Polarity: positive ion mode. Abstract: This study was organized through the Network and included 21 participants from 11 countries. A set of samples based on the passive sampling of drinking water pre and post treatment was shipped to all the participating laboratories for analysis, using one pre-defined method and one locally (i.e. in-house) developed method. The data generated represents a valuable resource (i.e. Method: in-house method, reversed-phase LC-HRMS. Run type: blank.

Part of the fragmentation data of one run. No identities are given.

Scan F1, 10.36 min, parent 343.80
75.0259:100
76.0262:6
77.0232:4
117.0725:24
230.2148:4
242.2285:11
286.2167:76
287.2175:64
288.2176:4
328.2601:4

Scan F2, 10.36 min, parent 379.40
73.0452:100
75.0247:88
117.0710:60
118.0314:33
256.2044:41
266.9994:90
286.2191:80
328.2627:38
355.0812:27
368.2570:35

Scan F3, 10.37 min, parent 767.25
328.2652:100
336.0492:44
338.0536:82
340.0457:72
342.0436:33
346.2775:41
391.0495:37
393.0464:35
444.0570:40
446.0477:34

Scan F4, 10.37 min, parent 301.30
73.0633:13
75.0247:72
242.2222:15
242.2288:16
286.2172:100
286.2243:70
287.2131:14
287.2203:30
287.2275:23
287.2346:10

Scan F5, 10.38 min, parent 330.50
75.0247:100
76.0261:6
77.0231:3
117.0725:14
118.0743:2
242.2266:4
242.2310:4
286.2195:19
287.2227:5
328.2632:5

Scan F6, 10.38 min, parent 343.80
75.0259:100
76.0249:7
117.0725:23
118.0743:4
230.2087:4
242.2288:12
286.2172:74
287.2203:30
288.2180:6
328.2709:4

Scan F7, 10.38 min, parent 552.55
75.0259:30
117.0710:67
286.2219:100
287.2179:29
328.2658:49
328.2760:38
346.2728:45
358.1450:47
436.1718:43
438.1685:28

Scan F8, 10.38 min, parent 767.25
328.2632:80
336.0472:51
338.0464:100
340.0462:78
342.0442:32
391.0586:43
393.0583:35
444.0490:37
446.0516:47
499.0524:33

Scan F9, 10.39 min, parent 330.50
75.0246:100
76.0261:7
77.0218:4
117.0724:15
242.2285:4
286.2193:20
287.2177:9
287.2224:10
287.2272:8
328.2655:6

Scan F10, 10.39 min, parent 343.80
75.0258:100
76.0248:6
76.0273:7
117.0724:22
242.2307:11
242.2395:5
286.2193:76
287.2200:64
287.2368:20
288.2082:4

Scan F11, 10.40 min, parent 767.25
285.0464:40
328.2604:74
336.0521:52
338.0512:91
340.0485:100
342.0413:34
391.0526:40
393.0496:48
444.0456:37
446.0512:43

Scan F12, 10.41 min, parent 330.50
75.0244:100
76.0272:5
77.0217:3
117.0723:14
242.2264:4
242.2330:3
286.2170:18
287.2225:5
328.2606:4
328.2657:5

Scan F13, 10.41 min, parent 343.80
75.0256:100
76.0272:5
77.0229:2
117.0723:22
230.2128:4
242.2242:8
286.2170:65
287.2154:61
288.2227:4
328.2580:4

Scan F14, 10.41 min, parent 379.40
73.0450:90
75.0256:100
117.0723:57
256.2046:58
267.0020:81
267.9940:30
286.2170:88
328.2657:46
355.0631:49
368.2522:40

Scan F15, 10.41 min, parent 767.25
285.0441:51
328.2657:89
336.0523:63
338.0515:100
340.0461:84
391.0613:44
393.0443:60
444.0549:60
446.0456:50
446.0576:52

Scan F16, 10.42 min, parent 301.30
75.0246:72
242.2220:12
242.2308:19
286.2169:100
286.2384:14
286.2432:13
287.2081:13
287.2153:26
287.2225:26
287.2272:22

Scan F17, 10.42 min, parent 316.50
75.0234:35
75.0258:47
75.0307:16
118.0267:16
165.0474:100
165.0510:72
165.0565:39
256.2068:44
256.2136:27
303.1625:19

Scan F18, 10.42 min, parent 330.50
75.0246:100
76.0261:5
77.0231:2
117.0724:14
242.2264:4
286.2193:17
287.2201:5
287.2249:4
328.2630:5
328.2681:4

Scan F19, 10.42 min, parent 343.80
75.0258:100
76.0261:4
117.0724:26
230.2106:6
242.2308:10
286.2193:75
286.2408:3
287.2201:18
288.2154:5
328.2655:5

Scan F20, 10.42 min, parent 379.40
73.0463:100
75.0258:87
117.0724:57
256.2045:54
266.9973:78
286.2169:68
286.2289:55
328.2604:58
355.0709:49
368.2574:33

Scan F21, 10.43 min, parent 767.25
285.0488:31
328.2655:81
336.0521:62
338.0539:100
340.0434:76
342.0387:37
391.0443:45
393.0468:51
444.0605:46
446.0572:39

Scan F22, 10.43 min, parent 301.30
73.0632:5
75.0246:84
76.0236:7
117.0724:5
242.2286:18
243.2351:6
258.1884:8
286.2193:100
287.2225:33
288.2130:8

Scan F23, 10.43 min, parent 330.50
75.0246:100
76.0249:7
77.0218:3
77.0243:3
117.0724:17
118.0711:2
242.2264:6
286.2193:24
287.2225:5
328.2655:6

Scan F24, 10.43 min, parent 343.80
75.0258:100
76.0236:6
77.0231:3
117.0724:30
230.2128:7
242.2264:11
286.2169:92
287.2225:38
288.2226:8
328.2681:6

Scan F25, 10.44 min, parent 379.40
73.0451:100
75.0258:85
117.0724:40
256.2090:24
266.9950:91
268.0008:27
286.2169:80
328.2681:47
355.0656:38
368.2601:39

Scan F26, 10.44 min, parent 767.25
328.2655:100
336.0469:50
338.0513:98
340.0460:87
342.0465:39
391.0583:59
393.0496:51
444.0545:62
446.0482:62
499.0489:39

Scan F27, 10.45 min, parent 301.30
74.0407:5
75.0247:79
76.0262:7
77.0207:5
87.0434:5
242.2310:19
258.1841:6
286.2220:100
287.2203:22
288.2180:12

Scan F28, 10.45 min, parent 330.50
75.0247:100
76.0249:7
117.0725:18
242.2288:6
242.2332:5
286.2172:21
287.2155:5
287.2203:6
287.2299:4
328.2658:6

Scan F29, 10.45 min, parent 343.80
75.0247:100
76.0249:5
77.0219:3
117.0710:24
230.2109:5
242.2310:11
286.2196:80
287.2203:21
288.2204:5
328.2607:4

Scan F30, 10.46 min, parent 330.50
75.0246:100
76.0249:5
77.0218:3
117.0724:15
242.2308:5
286.2169:19
287.2105:5
287.2225:17
287.2344:5
328.2655:5

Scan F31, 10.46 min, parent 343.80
75.0258:98
76.0236:6
117.0724:26
230.2128:7
242.2308:14
286.2193:100
287.2225:24
287.2392:4
288.2154:6
328.2681:3

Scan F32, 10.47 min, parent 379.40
73.0451:66
75.0258:100
75.0307:26
117.0724:43
256.2113:39
266.9973:88
286.2145:64
328.2630:34
355.0762:30
368.2628:28

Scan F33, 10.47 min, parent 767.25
328.2681:68
336.0521:71
338.0513:100
340.0460:77
342.0465:41
391.0527:56
393.0440:53
444.0605:49
446.0542:57
448.0464:44

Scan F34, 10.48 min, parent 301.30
75.0246:63
242.2176:6
242.2220:9
242.2286:16
242.2352:9
286.2193:100
287.2105:19
287.2153:19
287.2201:37
288.2202:8

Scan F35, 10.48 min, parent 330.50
75.0246:100
76.0261:5
77.0206:3
77.0231:3
117.0724:14
242.2308:5
286.2193:20
287.2177:5
287.2224:5
328.2655:5

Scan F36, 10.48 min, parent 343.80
75.0246:100
76.0261:4
77.0218:2
117.0724:22
230.2085:4
242.2330:10
286.2169:65
287.2201:46
288.2202:4
328.2655:3

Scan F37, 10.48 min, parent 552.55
75.0246:32
117.0694:47
286.2193:100
328.2655:33
346.2752:48
358.1501:58
436.1714:37
438.1769:25
453.7732:27
453.7852:30

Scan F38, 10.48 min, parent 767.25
285.0440:43
328.2706:69
336.0495:57
338.0513:100
340.0460:89
342.0387:40
391.0471:47
393.0496:41
444.0575:32
446.0482:33

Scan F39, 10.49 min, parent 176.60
72.9366:93
75.0257:82
80.0504:55
81.9368:43
91.0548:47
98.9600:52
98.9628:52
119.0463:51
149.0205:95
149.0240:100

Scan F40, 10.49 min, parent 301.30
75.0257:88
75.0306:23
242.2196:10
242.2240:16
242.2284:16
242.2350:10
242.2393:10
286.2215:100
287.2246:27
287.2342:18

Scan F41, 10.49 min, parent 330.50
75.0245:100
76.0260:9
76.0285:8
117.0723:21
242.2262:7
242.2328:7
286.2167:31
287.2174:16
287.2222:19
328.2652:7

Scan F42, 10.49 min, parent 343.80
75.0257:100
76.0248:6
117.0723:22
230.2083:5
230.2147:4
242.2306:13
286.2191:73
287.2222:18
288.2127:4
288.2223:4

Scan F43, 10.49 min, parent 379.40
73.0475:70
75.0245:87
117.0708:30
256.2088:42
266.9994:100
286.2167:92
328.2678:48
355.0732:40
368.2571:37
368.2679:31

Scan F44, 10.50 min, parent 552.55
75.0257:28
117.0708:40
286.2215:100
287.2246:26
328.2627:33
329.2678:20
346.2775:65
358.1497:45
436.1652:22
436.1888:19

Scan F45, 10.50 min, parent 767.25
328.2627:94
336.0518:54
338.0484:100
340.0509:100
346.2722:39
391.0496:49
393.0493:47
444.0571:53
446.0568:57
499.0610:43

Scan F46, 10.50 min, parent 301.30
75.0255:54
75.0316:12
131.9273:4
242.2299:15
243.2298:4
286.1944:4
286.2183:100
287.2190:21
288.2119:4
288.2239:5

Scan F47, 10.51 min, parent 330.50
75.0243:100
76.0258:6
77.0228:3
117.0705:13
242.2255:4
242.2299:4
286.2159:17
286.2206:17
287.2190:4
328.2643:5

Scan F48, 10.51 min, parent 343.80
75.0255:100
76.0270:4
77.0228:3
117.0720:23
230.2055:4
242.2277:9
286.2183:68
287.2166:16
288.2191:4
328.2617:3

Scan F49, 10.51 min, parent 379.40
73.0473:41
75.0255:100
117.0705:41
256.2058:45
266.9986:71
281.0468:23
286.2135:56
328.2668:23
355.0749:27
368.2614:23

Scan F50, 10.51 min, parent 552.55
75.0243:28
117.0735:67
286.2135:100
286.2302:51
328.2668:39
346.2687:47
358.1461:94
359.1505:34
436.1699:63
438.1783:26

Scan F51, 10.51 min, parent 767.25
328.2617:96
336.0509:45
338.0500:100
340.0473:92
346.2818:38
391.0540:47
393.0454:48
444.0499:37
446.0526:47
448.0448:37

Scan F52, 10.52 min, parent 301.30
75.0243:72
76.0257:9
77.0265:4
242.2237:9
242.2303:14
258.1856:7
286.1925:5
286.2188:100
287.2243:22
288.2172:9

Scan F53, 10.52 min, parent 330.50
75.0243:100
76.0257:9
77.0227:4
117.0720:20
242.2303:6
286.2188:23
287.2219:6
287.2315:3
328.2624:5
328.2675:5

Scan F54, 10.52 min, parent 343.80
75.0255:100
76.0245:4
117.0735:22
230.2101:3
242.2281:7
243.2324:2
286.2188:55
287.2219:16
288.2172:4
328.2701:3

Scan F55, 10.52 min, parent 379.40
73.0460:100
75.0243:88
117.0705:45
256.2108:38
266.9991:85
286.2188:80
287.2148:28
328.2650:48
355.0703:39
368.2595:35

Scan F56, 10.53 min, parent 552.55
75.0243:37
117.0690:62
286.2188:100
287.2267:27
328.2675:40
346.2694:59
346.2825:43
358.1469:48
436.1679:29
438.1675:31

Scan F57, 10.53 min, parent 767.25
285.0411:40
287.0427:39
328.2624:89
336.0541:63
338.0533:100
340.0506:96
391.0521:51
393.0518:51
444.0510:44
446.0447:49

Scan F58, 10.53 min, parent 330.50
75.0245:100
76.0260:5
77.0218:2
77.0242:2
117.0723:13
118.0741:2
242.2283:4
286.2167:17
287.2198:5
328.2652:5

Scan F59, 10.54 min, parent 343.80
75.0257:100
76.0248:6
76.0309:3
117.0723:20
230.2040:4
230.2147:3
242.2283:11
286.2167:68
287.2198:16
288.2127:5

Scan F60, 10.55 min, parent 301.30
75.0247:100
76.0212:5
76.0262:7
88.0557:9
242.2286:21
243.2329:7
286.2170:96
286.2384:14
287.2153:26
288.2178:8
